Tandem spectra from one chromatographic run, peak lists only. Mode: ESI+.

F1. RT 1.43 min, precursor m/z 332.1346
Peak	m/z	Relative
1	105.0002	69
2	134.9665	6
3	137.8205	14
4	148.9882	11
5	149.0327	100
6	190.9393	11
7	249.0747	8

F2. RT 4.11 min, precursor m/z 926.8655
Peak	m/z	Relative
1	44.9016	16
2	86.0600	13
3	91.9963	14
4	93.1117	13
5	129.0724	14
6	140.0518	12
7	150.0385	12
8	167.0159	15
9	213.1497	14
10	333.2118	18
11	362.8609	12
12	362.9139	12
13	411.2779	15
14	446.2273	14
15	587.8204	14
16	596.8534	14
17	613.0175	12
18	744.7244	17
19	748.7878	13
20	795.4257	16
21	801.1547	13
22	920.3172	12
23	921.1195	12
24	922.0135	99
25	922.1130	14
26	923.0129	100
27	923.1182	12
28	924.0134	13

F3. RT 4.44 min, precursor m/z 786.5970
Peak	m/z	Relative
1	136.0474	22
2	141.1291	13
3	145.8737	12
4	154.0667	11
5	158.0658	15
6	184.0500	100
7	185.0592	12
8	186.0667	13
9	213.1321	12
10	215.1192	11
11	242.1329	11
12	265.2366	12
13	337.0897	11
14	337.2629	12
15	370.7650	15
16	395.1628	14
17	401.6904	13
18	417.8308	12
19	450.2296	13
20	451.0272	11
21	470.3598	11
22	471.0283	11
23	494.8139	11
24	554.2706	13
25	602.8368	11
26	609.6208	12
27	652.1519	11
28	786.6001	14

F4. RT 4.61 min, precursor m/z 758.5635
Peak	m/z	Relative
1	81.0306	6
2	86.0581	6
3	98.9473	7
4	119.9261	6
5	129.0362	7
6	138.0260	5
7	139.1191	6
8	158.9997	7
9	167.0070	7
10	168.0375	7
11	169.0339	7
12	184.0498	100
13	185.0530	20
14	234.0985	6
15	243.0961	6
16	244.1170	7
17	264.2583	7
18	337.0988	6
19	372.7469	6
20	391.2249	7
21	417.8026	6
22	455.1787	6
23	496.3144	6
24	521.5028	6
25	574.8074	7
26	575.4903	10
27	715.9142	6
28	758.5615	13

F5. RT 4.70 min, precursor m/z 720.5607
Peak	m/z	Relative
1	110.0388	6
2	155.1571	8
3	157.9909	7
4	159.1852	7
5	173.1036	8
6	175.0712	7
7	179.9506	9
8	184.0505	100
9	186.0639	9
10	203.0801	6
11	216.0768	7
12	230.1727	9
13	272.0863	8
14	292.8901	8
15	294.0890	10
16	297.1723	8
17	401.0892	10
18	423.9774	8
19	427.1228	8
20	428.0149	7
21	434.2934	7
22	491.8866	9
23	502.6143	7
24	522.0068	7
25	523.0747	7
26	664.4694	7
27	672.8386	7
28	691.6451	7

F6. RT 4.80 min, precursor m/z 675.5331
Peak	m/z	Relative
1	86.0582	10
2	110.0369	10
3	120.0504	9
4	176.0039	12
5	183.1253	11
6	184.0488	100
7	184.0813	13
8	185.0487	11
9	189.0760	14
10	223.1451	12
11	287.8901	9
12	290.1512	12
13	327.2225	14
14	333.1541	10
15	337.0880	19
16	348.9587	9
17	352.9363	10
18	353.1679	9
19	366.7077	10
20	403.8696	10
21	417.2101	12
22	487.2599	9
23	493.9882	9
24	502.9671	9
25	534.2557	10
26	572.3372	9
27	646.4240	9
28	666.4811	9

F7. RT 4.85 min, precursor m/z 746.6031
Peak	m/z	Relative
1	83.8930	18
2	101.0697	19
3	105.8470	18
4	110.0346	20
5	123.9398	18
6	136.0452	17
7	146.9517	18
8	162.0883	16
9	173.0670	18
10	175.0159	17
11	184.0502	100
12	187.0743	20
13	194.9910	19
14	201.1242	20
15	211.9670	16
16	281.9667	17
17	298.1635	25
18	312.1375	20
19	359.2495	16
20	364.2634	18
21	455.8405	17
22	486.2417	19
23	547.2448	22
24	603.5278	20
25	606.5398	16
26	699.0259	25
27	742.5396	21
28	744.5595	41

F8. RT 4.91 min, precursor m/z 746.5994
Peak	m/z	Relative
1	86.0582	20
2	97.0265	8
3	97.0637	10
4	111.0822	9
5	120.9322	8
6	146.9494	11
7	165.8821	11
8	173.1090	11
9	176.0434	11
10	182.0961	9
11	183.8335	9
12	184.0507	100
13	185.0533	9
14	233.0018	10
15	265.2369	8
16	336.1725	11
17	356.2154	8
18	395.1672	9
19	439.9630	9
20	477.3057	8
21	526.1987	11
22	541.2394	9
23	579.8661	8
24	597.9907	9
25	603.5305	18
26	636.8109	10
27	669.3475	12
28	729.5317	10

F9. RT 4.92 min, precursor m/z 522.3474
Peak	m/z	Relative
1	98.9498	13
2	104.0747	12
3	129.0724	11
4	130.0411	11
5	139.1802	12
6	147.0844	12
7	154.9863	14
8	171.1083	10
9	175.0081	9
10	184.0503	100
11	189.0294	8
12	255.1325	11
13	288.0957	12
14	288.8994	12
15	303.1899	10
16	323.1461	9
17	337.0917	8
18	337.2560	9
19	338.8387	10
20	339.2759	11
21	340.3004	10
22	358.0901	9
23	361.9717	10
24	365.0457	11
25	396.1993	9
26	466.2303	8
27	520.3280	12
28	520.3870	10

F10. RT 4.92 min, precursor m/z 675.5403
Peak	m/z	Relative
1	88.9078	9
2	124.9759	12
3	134.9712	8
4	141.0773	11
5	145.1807	8
6	176.0460	10
7	176.9653	12
8	184.0493	100
9	186.0534	20
10	247.0021	8
11	259.0023	8
12	261.0155	9
13	264.2535	8
14	270.1519	11
15	317.1240	8
16	317.9813	12
17	330.0478	9
18	361.1552	11
19	365.1254	9
20	397.1734	8
21	413.9191	9
22	438.1718	9
23	470.9382	9
24	511.9366	9
25	520.9721	14
26	536.3297	9
27	542.5027	9
28	655.3549	9

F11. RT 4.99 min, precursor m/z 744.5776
Peak	m/z	Relative
1	55.9602	15
2	138.0283	11
3	174.0309	10
4	177.1424	10
5	184.0513	100
6	184.0754	15
7	185.0556	23
8	215.0843	11
9	254.8720	10
10	337.1097	12
11	344.1397	11
12	403.0145	12
13	447.2103	11
14	472.7861	12
15	501.3003	10
16	507.2377	10
17	577.5081	14
18	592.7563	11
19	602.5400	17
20	603.5282	31
21	604.5366	12
22	641.0162	11
23	677.9998	10
24	683.4406	17
25	740.4283	10
26	741.5450	10
27	742.5282	22
28	744.5884	34

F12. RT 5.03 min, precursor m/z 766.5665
Peak	m/z	Relative
1	120.0520	10
2	121.0677	8
3	124.9691	10
4	145.9675	8
5	171.0510	8
6	173.0069	10
7	184.0506	100
8	185.0513	9
9	197.0202	10
10	228.1202	9
11	265.2465	9
12	287.9606	9
13	290.0290	9
14	308.1358	9
15	318.1195	8
16	361.2533	15
17	370.0498	8
18	387.2792	8
19	433.0391	8
20	452.9336	8
21	481.9422	8
22	497.2007	8
23	524.7084	8
24	562.3361	9
25	565.1682	9
26	607.4046	9
27	629.4725	8
28	766.5587	12

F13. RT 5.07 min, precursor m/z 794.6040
Peak	m/z	Relative
1	86.0591	12
2	95.0523	11
3	119.0632	11
4	123.0847	10
5	124.9648	11
6	129.0928	11
7	135.0891	10
8	154.9863	10
9	167.9500	11
10	184.0485	100
11	185.0529	16
12	204.0731	11
13	257.0191	13
14	352.2678	10
15	354.1322	9
16	386.2589	9
17	420.0041	9
18	453.1623	11
19	460.2402	9
20	535.4093	12
21	554.3068	11
22	605.5388	53
23	606.5497	25
24	607.5597	11
25	608.5801	11
26	647.9407	10
27	736.5201	9
28	738.6342	11

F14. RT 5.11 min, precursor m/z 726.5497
Peak	m/z	Relative
1	86.0563	10
2	110.0347	11
3	121.0721	9
4	147.0891	12
5	149.1048	9
6	184.0114	10
7	184.0496	100
8	243.1148	9
9	247.0083	10
10	261.2564	9
11	279.1064	10
12	294.3585	13
13	327.1682	10
14	339.2757	23
15	363.2789	13
16	364.2384	12
17	390.2617	10
18	542.4875	30
19	543.4794	15
20	544.5306	16
21	567.8037	10
22	587.5335	10
23	616.3248	9
24	658.8555	9
25	666.4799	29
26	667.4821	19
27	670.5461	10
28	724.5640	13

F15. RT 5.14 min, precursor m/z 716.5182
Peak	m/z	Relative
1	86.0563	10
2	97.0637	10
3	115.0829	10
4	124.9681	8
5	132.1699	10
6	141.9927	8
7	166.1741	9
8	167.0056	9
9	167.1136	10
10	181.0378	10
11	184.0495	100
12	185.0452	10
13	240.2805	9
14	272.1225	8
15	311.2426	8
16	366.1365	10
17	372.9659	8
18	380.7694	8
19	437.2068	7
20	445.2242	8
21	482.2347	9
22	541.4705	9
23	542.4979	8
24	544.1429	8
25	569.3443	10
26	575.5038	19
27	576.5122	11
28	577.4980	19

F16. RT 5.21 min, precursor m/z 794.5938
Peak	m/z	Relative
1	86.0562	9
2	88.0080	7
3	95.0638	9
4	121.0830	9
5	138.0271	7
6	142.8184	7
7	158.0683	7
8	168.1199	9
9	184.0494	100
10	185.0511	7
11	221.0943	7
12	287.0233	6
13	322.2744	8
14	337.0841	8
15	340.2781	7
16	354.2666	7
17	356.0612	6
18	371.1403	7
19	410.1456	7
20	520.5018	8
21	566.2791	7
22	604.5336	9
23	605.5448	12
24	606.5493	29
25	614.8298	7
26	667.4893	7
27	707.3971	9
28	721.4832	9

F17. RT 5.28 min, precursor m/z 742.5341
Peak	m/z	Relative
1	100.0247	4
2	100.0466	6
3	110.1389	5
4	130.0161	5
5	146.9561	6
6	173.1114	5
7	184.0500	100
8	185.0506	12
9	186.0532	5
10	187.0634	4
11	258.1261	5
12	273.0874	4
13	280.2832	5
14	299.1255	5
15	331.1138	4
16	385.1575	4
17	457.2507	4
18	460.6877	6
19	550.5142	4
20	601.5066	10
21	602.5001	5
22	602.5353	4
23	603.5225	4
24	604.5393	4
25	605.5330	8
26	625.5132	4
27	738.5146	5
28	739.5739	4

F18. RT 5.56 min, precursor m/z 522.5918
Peak	m/z	Relative
1	98.9497	9
2	99.0823	12
3	134.0602	12
4	153.0984	14
5	176.0380	14
6	177.0763	8
7	184.0469	24
8	185.0457	12
9	219.1858	9
10	235.1156	18
11	270.3090	11
12	279.0631	18
13	312.1621	9
14	329.2751	12
15	337.0840	8
16	337.0960	8
17	339.2677	10
18	341.3002	16
19	341.3463	12
20	349.3706	8
21	352.0699	9
22	359.2420	11
23	359.2759	11
24	431.0845	9
25	520.3912	8
26	520.5908	9
27	520.6406	8
28	522.5918	100

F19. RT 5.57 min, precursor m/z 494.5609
Peak	m/z	Relative
1	80.9035	8
2	110.0972	12
3	111.8611	8
4	121.0677	14
5	136.9768	9
6	140.0423	11
7	173.0644	14
8	181.0672	9
9	181.1341	11
10	183.0739	10
11	193.0220	5
12	193.0551	12
13	219.0916	9
14	242.2643	12
15	252.1308	13
16	268.7712	5
17	270.3086	23
18	286.2997	11
19	323.3353	14
20	328.1758	10
21	337.0879	14
22	367.1033	5
23	383.1393	9
24	402.3045	10
25	475.4440	6
26	483.0382	7
27	490.4591	5
28	494.5604	100

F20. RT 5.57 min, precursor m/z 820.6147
Peak	m/z	Relative
1	86.0581	7
2	98.9497	6
3	109.0668	12
4	140.0423	6
5	146.9517	7
6	184.0498	100
7	185.0548	7
8	217.0599	6
9	256.2387	7
10	337.0879	8
11	337.2522	8
12	363.2624	6
13	494.3986	7
14	543.3686	6
15	577.4939	8
16	604.5125	7
17	632.5511	7
18	633.5656	6
19	636.5195	6
20	666.4724	12
21	710.9655	6
22	725.5450	10
23	726.5557	13
24	742.5289	6
25	759.5397	6
26	759.6575	6
27	760.5145	9
28	760.5870	7

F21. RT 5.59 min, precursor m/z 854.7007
Peak	m/z	Relative
1	86.0590	5
2	95.0484	6
3	136.0940	5
4	146.9558	7
5	151.1171	5
6	184.0491	100
7	184.0765	6
8	185.0552	7
9	211.1256	5
10	212.9902	5
11	264.2503	5
12	315.1410	5
13	317.0532	5
14	321.2904	5
15	543.5266	5
16	575.5143	11
17	576.5047	5
18	614.6087	4
19	641.4899	4
20	651.5385	5
21	653.4834	5
22	671.5424	4
23	676.5363	5
24	725.5540	12
25	727.5786	4
26	780.5935	5
27	835.6161	5
28	854.7083	5

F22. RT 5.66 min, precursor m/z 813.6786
Peak	m/z	Relative
1	78.9478	5
2	138.8849	5
3	140.0143	5
4	146.9559	4
5	184.0492	100
6	185.0502	12
7	185.0785	4
8	187.0556	6
9	205.1027	5
10	207.9777	5
11	274.0843	5
12	366.1193	4
13	370.3065	4
14	627.5355	10
15	632.5906	5
16	668.9315	4
17	725.5537	11
18	727.5635	4
19	754.5331	8
20	766.5449	7
21	793.5920	5
22	808.6078	5
23	809.5902	7
24	810.5934	17
25	810.7158	5
26	811.3499	4
27	811.5882	5
28	813.6875	10

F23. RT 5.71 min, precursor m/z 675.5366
Peak	m/z	Relative
1	86.0563	7
2	98.9468	7
3	121.0000	5
4	124.9696	8
5	135.0914	6
6	140.0354	7
7	163.1254	6
8	168.1201	6
9	177.0367	7
10	184.0496	100
11	184.0770	14
12	185.0541	11
13	186.0566	5
14	231.0907	8
15	236.2114	5
16	264.2461	5
17	276.1087	6
18	311.2506	8
19	312.2466	6
20	312.2852	7
21	338.0926	6
22	466.5309	5
23	469.2916	5
24	537.4904	6
25	543.4778	6
26	574.5170	6
27	576.4437	5
28	668.4836	7

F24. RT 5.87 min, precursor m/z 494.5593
Peak	m/z	Relative
1	79.0820	3
2	95.0483	5
3	160.9965	4
4	171.0587	4
5	184.0515	5
6	203.0120	4
7	216.8138	4
8	221.8665	4
9	242.2257	4
10	242.2598	5
11	265.2366	4
12	265.2722	4
13	266.2770	3
14	269.0906	4
15	328.8242	3
16	339.1568	3
17	366.3683	3
18	367.2783	3
19	381.3356	5
20	397.1729	3
21	425.0872	4
22	427.9530	3
23	429.9582	3
24	436.7534	3
25	479.4400	3
26	492.5241	4
27	492.5496	3
28	494.5601	100

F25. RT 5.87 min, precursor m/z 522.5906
Peak	m/z	Relative
1	85.0610	4
2	116.0726	4
3	123.0757	3
4	133.0558	4
5	154.9812	3
6	163.1252	4
7	165.0328	3
8	184.0475	8
9	225.0316	2
10	241.9720	3
11	246.9987	3
12	270.2986	5
13	271.3012	3
14	272.1289	3
15	273.0808	2
16	281.0626	3
17	358.1424	2
18	409.9161	2
19	412.7950	3
20	415.2057	3
21	418.2332	3
22	434.9066	3
23	464.2702	3
24	488.2468	3
25	519.3606	3
26	520.5658	3
27	520.8808	3
28	522.5914	100

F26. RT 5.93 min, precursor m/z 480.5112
Peak	m/z	Relative
1	81.0323	13
2	88.9434	14
3	89.0221	15
4	116.0726	13
5	130.0864	14
6	134.0279	10
7	135.0751	18
8	164.0891	13
9	214.2424	10
10	223.0395	10
11	227.0044	13
12	228.2077	32
13	243.0278	10
14	256.2831	25
15	266.9944	12
16	292.2238	12
17	319.2230	11
18	326.3271	12
19	326.9235	11
20	338.1105	11
21	352.2264	10
22	355.0694	12
23	379.2461	12
24	439.1581	12
25	455.4457	11
26	464.5487	11
27	477.4692	10
28	480.5065	100

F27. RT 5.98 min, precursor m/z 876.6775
Peak	m/z	Relative
1	86.0582	8
2	98.0695	9
3	105.0690	8
4	157.0951	7
5	184.0507	100
6	204.0647	7
7	266.2417	7
8	307.1109	7
9	313.2663	8
10	344.1733	8
11	412.2061	7
12	449.2354	8
13	453.2387	9
14	464.7508	9
15	466.5139	8
16	474.9461	9
17	575.2847	7
18	575.5231	9
19	599.4934	7
20	601.5201	8
21	666.4604	7
22	690.4754	10
23	725.5653	9
24	727.5626	8
25	748.5002	7
26	810.6194	7
27	873.6314	7
28	876.6792	14

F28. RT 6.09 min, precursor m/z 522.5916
Peak	m/z	Relative
1	89.8629	1
2	112.9659	1
3	133.9682	1
4	164.0714	1
5	184.0570	1
6	238.2384	1
7	242.2723	1
8	259.9212	1
9	270.3021	3
10	271.3065	1
11	292.2917	1
12	323.1439	1
13	325.6955	1
14	337.1098	1
15	348.3347	1
16	360.2979	1
17	362.1833	1
18	366.3000	1
19	367.0081	1
20	421.0761	1
21	470.3126	1
22	482.5053	1
23	500.5752	1
24	503.3630	1
25	515.2387	1
26	520.5765	3
27	520.5899	1
28	522.5912	100

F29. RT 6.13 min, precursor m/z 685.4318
Peak	m/z	Relative
1	75.0509	4
2	124.0772	4
3	124.9692	4
4	133.0610	4
5	149.0296	5
6	155.0483	4
7	162.0176	4
8	163.9875	4
9	179.0583	4
10	184.0498	100
11	221.0238	8
12	222.2105	4
13	223.0411	7
14	239.0360	19
15	241.0508	10
16	242.0590	4
17	255.2183	4
18	257.0541	4
19	291.1136	4
20	307.1422	4
21	313.1125	5
22	315.0952	4
23	339.3147	5
24	383.1941	4
25	480.5470	4
26	552.3145	6
27	577.3988	4
28	685.4353	46

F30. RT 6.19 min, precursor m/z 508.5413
Peak	m/z	Relative
1	104.0098	5
2	116.9851	4
3	127.0227	4
4	170.9394	4
5	195.0717	4
6	212.1178	6
7	213.1035	5
8	221.1242	5
9	231.0546	4
10	257.2586	4
11	264.2084	5
12	270.2974	5
13	282.2939	6
14	284.2778	11
15	285.2918	5
16	286.2967	7
17	312.2187	5
18	340.3410	5
19	345.1404	4
20	353.1268	4
21	371.3937	4
22	382.3192	4
23	390.9738	4
24	397.2925	4
25	478.4576	4
26	503.5424	5
27	505.3239	5
28	508.5388	100

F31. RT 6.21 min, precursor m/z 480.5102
Peak	m/z	Relative
1	88.0362	33
2	106.0314	35
3	109.0649	29
4	130.0935	31
5	133.0517	30
6	168.9877	31
7	172.1531	40
8	174.9216	35
9	175.0662	33
10	177.1401	38
11	187.8914	28
12	220.0171	30
13	226.2359	38
14	228.2108	32
15	242.2696	28
16	256.2402	100
17	257.2506	58
18	258.2512	32
19	271.2382	42
20	336.3115	27
21	337.0901	40
22	337.2674	35
23	343.3037	38
24	408.1961	42
25	423.1272	27
26	464.3655	29
27	464.5187	31
28	474.7515	33

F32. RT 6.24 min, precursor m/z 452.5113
Peak	m/z	Relative
1	89.0204	12
2	113.0061	7
3	133.9867	14
4	151.0538	9
5	163.0899	12
6	175.9854	12
7	177.0844	18
8	194.0123	11
9	196.0921	14
10	209.1744	9
11	209.9400	9
12	226.2384	9
13	238.1128	12
14	256.2433	14
15	256.2770	7
16	256.7547	10
17	269.1268	7
18	282.3109	9
19	295.2256	10
20	309.7924	12
21	313.2557	14
22	354.1996	10
23	360.3623	9
24	414.9471	7
25	424.4486	10
26	434.1736	7
27	434.7911	11
28	452.5087	100

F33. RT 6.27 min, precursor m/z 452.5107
Peak	m/z	Relative
1	89.0241	10
2	108.9942	9
3	110.1119	9
4	124.0595	8
5	144.1142	9
6	148.9956	11
7	151.1244	10
8	177.0923	6
9	185.1324	9
10	189.1469	7
11	228.2262	8
12	240.2220	6
13	242.2632	7
14	243.2668	11
15	249.1157	9
16	252.0331	10
17	255.2183	7
18	256.1370	9
19	256.2516	10
20	259.1431	8
21	331.2950	10
22	376.2867	9
23	381.2663	8
24	396.8763	7
25	415.0807	7
26	433.3787	10
27	437.1820	8
28	452.5104	100

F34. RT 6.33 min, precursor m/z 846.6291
Peak	m/z	Relative
1	118.0111	10
2	124.9682	9
3	162.9250	10
4	184.0497	100
5	184.0871	10
6	185.0529	20
7	245.9067	11
8	286.2530	13
9	287.7046	11
10	290.0699	12
11	298.0816	11
12	361.2726	10
13	363.2743	12
14	419.2144	10
15	494.5672	12
16	641.5709	11
17	663.5513	10
18	666.4658	10
19	667.4995	11
20	733.5810	13
21	780.5364	12
22	782.5660	14
23	783.5402	16
24	787.5626	16
25	788.5705	20
26	843.5506	10
27	843.6123	18
28	844.6115	17

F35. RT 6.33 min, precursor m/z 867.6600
Peak	m/z	Relative
1	133.0745	13
2	169.0677	13
3	184.0470	22
4	215.1167	13
5	219.1096	14
6	305.0854	29
7	305.9680	18
8	318.1563	21
9	323.1009	100
10	324.1068	20
11	334.1516	15
12	360.1398	15
13	361.1479	14
14	362.1501	33
15	363.1479	18
16	378.1577	13
17	379.1638	28
18	380.1596	48
19	381.1683	20
20	385.2674	13
21	397.1735	20
22	420.1715	14
23	436.2284	38
24	437.2258	19
25	492.2978	14
26	509.3012	18
27	679.4976	14
28	867.6584	14

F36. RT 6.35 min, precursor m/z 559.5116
Peak	m/z	Relative
1	135.0823	10
2	151.0488	15
3	176.1254	11
4	179.1543	17
5	227.0244	10
6	251.2323	15
7	255.1138	10
8	264.2410	13
9	285.0280	12
10	302.0490	14
11	304.0113	11
12	317.9640	14
13	336.1365	11
14	337.1469	12
15	349.2004	13
16	356.0620	8
17	357.0793	11
18	371.0991	14
19	443.3519	8
20	459.2135	10
21	473.3059	11
22	483.3406	9
23	502.8070	11
24	507.5701	12
25	518.4349	13
26	556.5650	12
27	557.3559	10
28	559.5114	100

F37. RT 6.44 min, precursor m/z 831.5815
Peak	m/z	Relative
1	67.9441	2
2	95.0504	3
3	107.0576	2
4	121.0788	2
5	122.9457	3
6	146.9492	4
7	166.0686	5
8	168.0222	2
9	172.0642	3
10	184.0503	100
11	185.0520	11
12	186.0585	3
13	187.0527	2
14	261.0605	2
15	281.0863	3
16	299.0398	3
17	307.0728	4
18	326.0915	2
19	361.2602	4
20	428.2003	2
21	625.5008	2
22	648.4839	3
23	700.5148	3
24	775.5699	3
25	828.5286	3
26	828.6882	4
27	829.5663	3
28	831.5889	7

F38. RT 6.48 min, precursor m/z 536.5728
Peak	m/z	Relative
1	151.0000	6
2	158.1387	6
3	162.1924	6
4	210.1275	6
5	221.0446	6
6	253.2026	6
7	254.2309	7
8	254.2603	6
9	256.2487	8
10	259.9409	7
11	268.2799	6
12	281.2811	31
13	282.2635	74
14	283.2666	20
15	284.2783	11
16	285.3189	6
17	299.2925	7
18	300.0346	6
19	300.2929	6
20	307.0881	11
21	322.1324	6
22	328.3349	6
23	350.3009	6
24	411.1255	6
25	492.5271	6
26	497.2876	6
27	534.5565	10
28	536.5777	100

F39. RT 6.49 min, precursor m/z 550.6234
Peak	m/z	Relative
1	93.0505	11
2	97.8649	7
3	120.0527	8
4	167.0419	6
5	171.1164	7
6	213.0775	6
7	241.2588	9
8	250.2407	9
9	266.2647	7
10	270.2673	10
11	270.3035	12
12	279.2630	8
13	280.2872	6
14	296.2448	12
15	298.3530	8
16	299.0503	6
17	306.1260	7
18	309.2646	7
19	381.2434	8
20	494.5498	6
21	500.0648	7
22	503.3019	8
23	508.5388	9
24	509.5606	6
25	518.8062	7
26	534.5532	13
27	548.6110	6
28	550.6242	100

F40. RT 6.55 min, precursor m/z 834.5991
Peak	m/z	Relative
1	54.8967	4
2	86.0579	4
3	121.9794	4
4	146.9531	7
5	166.0354	4
6	184.0508	100
7	185.0565	7
8	199.1156	4
9	245.1707	4
10	283.9761	4
11	290.1248	4
12	318.1968	4
13	337.2113	4
14	341.1156	4
15	475.3780	4
16	525.2448	4
17	567.5182	4
18	609.4481	4
19	648.4946	7
20	719.4703	4
21	761.5996	4
22	772.4803	6
23	775.4734	4
24	776.4794	4
25	777.5306	6
26	830.5583	8
27	831.5846	14
28	832.5862	17

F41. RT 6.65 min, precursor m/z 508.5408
Peak	m/z	Relative
1	100.0765	3
2	107.0513	2
3	132.0692	3
4	140.9922	2
5	145.1183	3
6	209.1914	3
7	224.2122	3
8	253.2368	3
9	256.2440	6
10	256.2803	3
11	257.2440	3
12	270.2660	3
13	270.3015	3
14	282.3005	2
15	284.2770	6
16	284.3250	4
17	285.2898	4
18	302.2903	3
19	325.3474	3
20	354.3488	3
21	391.1500	3
22	396.4126	2
23	410.0610	3
24	439.4248	3
25	493.1968	3
26	501.1934	3
27	506.5008	2
28	508.5403	100

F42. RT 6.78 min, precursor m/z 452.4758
Peak	m/z	Relative
1	76.9967	10
2	88.0381	10
3	119.0591	7
4	148.0145	10
5	183.1469	10
6	198.1972	8
7	200.1792	28
8	214.2400	11
9	225.1694	11
10	228.2177	39
11	242.2634	10
12	256.2434	16
13	256.2933	8
14	270.2699	12
15	284.2874	21
16	285.2786	6
17	295.1577	9
18	340.3503	9
19	353.0411	10
20	367.3592	9
21	370.3794	8
22	372.9089	8
23	410.0419	7
24	424.2361	12
25	432.8000	10
26	443.7371	7
27	449.7837	8
28	452.4769	100

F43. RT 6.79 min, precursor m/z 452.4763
Peak	m/z	Relative
1	85.0575	6
2	86.0288	6
3	88.0399	7
4	98.0597	6
5	100.0449	6
6	130.0912	6
7	187.0197	5
8	200.1788	7
9	212.1382	6
10	214.2341	6
11	228.2125	7
12	229.2571	5
13	230.2225	6
14	256.2406	11
15	256.2741	6
16	257.2617	5
17	277.9157	5
18	283.1168	7
19	284.2787	10
20	313.2032	6
21	335.8850	7
22	408.4653	6
23	410.4686	5
24	414.3646	7
25	449.1465	7
26	450.4373	7
27	450.4922	6
28	452.4758	100

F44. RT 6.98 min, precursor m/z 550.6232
Peak	m/z	Relative
1	53.9416	9
2	133.1365	9
3	158.9348	6
4	166.0616	7
5	185.8692	6
6	227.9404	6
7	229.1156	7
8	236.2208	6
9	263.2206	8
10	264.2454	7
11	268.2798	9
12	270.2960	13
13	280.2472	8
14	283.2740	12
15	298.3352	6
16	299.1055	6
17	314.1927	6
18	363.1456	6
19	396.3541	7
20	433.2467	7
21	460.3473	6
22	480.5038	9
23	494.5851	6
24	511.5370	8
25	515.5058	8
26	528.1575	8
27	547.3760	7
28	550.6203	100

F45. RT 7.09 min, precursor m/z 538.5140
Peak	m/z	Relative
1	75.9809	3
2	78.9408	3
3	82.0256	4
4	108.0497	4
5	155.1525	3
6	168.8663	3
7	191.1542	3
8	223.0385	3
9	226.9930	3
10	250.2354	4
11	251.2404	4
12	252.2506	7
13	252.3082	4
14	256.2477	8
15	262.2357	15
16	263.2388	5
17	264.2519	100
18	265.2551	28
19	280.2455	5
20	282.2626	20
21	283.2647	8
22	284.2701	8
23	284.3016	5
24	410.4205	3
25	490.4794	3
26	520.5151	4
27	520.5693	5
28	536.5731	36

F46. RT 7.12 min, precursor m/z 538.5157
Peak	m/z	Relative
1	91.0186	3
2	95.0527	6
3	97.0619	4
4	99.0805	4
5	107.0517	3
6	133.0723	3
7	135.0846	3
8	164.1073	3
9	220.0318	3
10	234.7320	3
11	248.2381	3
12	252.2499	18
13	253.2552	5
14	256.2507	4
15	262.2357	12
16	262.7531	3
17	263.2392	9
18	264.0115	3
19	264.2526	100
20	264.3127	3
21	265.2553	12
22	266.2592	5
23	280.2496	3
24	282.2637	15
25	282.3037	3
26	283.2655	12
27	299.0552	4
28	536.5776	30

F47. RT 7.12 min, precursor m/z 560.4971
Peak	m/z	Relative
1	163.1256	10
2	167.0213	6
3	167.8961	5
4	207.9142	6
5	228.1266	11
6	233.1325	6
7	239.0742	7
8	267.2550	11
9	281.2755	11
10	282.2719	9
11	323.0535	6
12	323.2858	9
13	369.3127	4
14	372.8973	11
15	404.3693	7
16	407.5016	6
17	421.2400	5
18	433.2425	5
19	437.1741	10
20	515.2982	10
21	517.4530	7
22	552.8781	4
23	558.4791	21
24	558.5319	10
25	560.4941	100

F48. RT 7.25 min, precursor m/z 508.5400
Peak	m/z	Relative
1	65.9584	10
2	85.0280	11
3	111.0884	16
4	131.0361	13
5	158.9420	13
6	163.0618	12
7	200.0147	10
8	202.8959	10
9	221.9791	12
10	236.2112	9
11	241.9752	8
12	252.2570	8
13	254.2407	19
14	256.2470	13
15	279.9173	10
16	284.2861	13
17	311.9934	7
18	315.1725	12
19	348.0712	15
20	424.7677	10
21	479.3357	12
22	489.4777	8
23	493.5722	11
24	501.5140	9
25	505.0595	11
26	506.1279	7
27	506.5394	9
28	508.5421	100

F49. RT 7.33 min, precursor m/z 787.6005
Peak	m/z	Relative
1	45.0217	4
2	86.0544	5
3	124.9713	3
4	141.0394	4
5	152.8328	4
6	184.0495	100
7	185.0533	8
8	279.0657	7
9	353.1459	5
10	367.1680	4
11	419.2667	4
12	508.3039	4
13	599.4999	4
14	601.5089	6
15	603.5226	11
16	605.5424	59
17	606.5534	18
18	683.4666	4
19	730.4604	5
20	731.4898	5
21	732.5479	10
22	733.5573	4
23	749.6964	4
24	754.5248	4
25	783.5647	9
26	784.5893	7
27	785.5887	9
28	787.6011	11

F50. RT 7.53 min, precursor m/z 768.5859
Peak	m/z	Relative
1	98.9498	18
2	110.0410	20
3	124.9692	16
4	136.0453	17
5	159.0575	21
6	184.0496	100
7	197.0929	17
8	215.1195	14
9	216.8990	17
10	219.0918	19
11	238.9542	15
12	270.1291	14
13	277.1074	14
14	293.1354	15
15	317.9637	17
16	338.1731	17
17	401.1732	18
18	470.8952	14
19	474.7684	18
20	476.3638	15
21	509.1698	14
22	536.8456	18
23	545.9115	15
24	563.7186	18
25	576.2291	14
26	592.2150	14
27	627.5129	14
28	662.6015	15

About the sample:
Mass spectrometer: maXis
Method: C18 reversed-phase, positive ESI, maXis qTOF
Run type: blank
Title: Cross Sectional CF Sputum Samples
Tags: cystic fibrosis, sputum
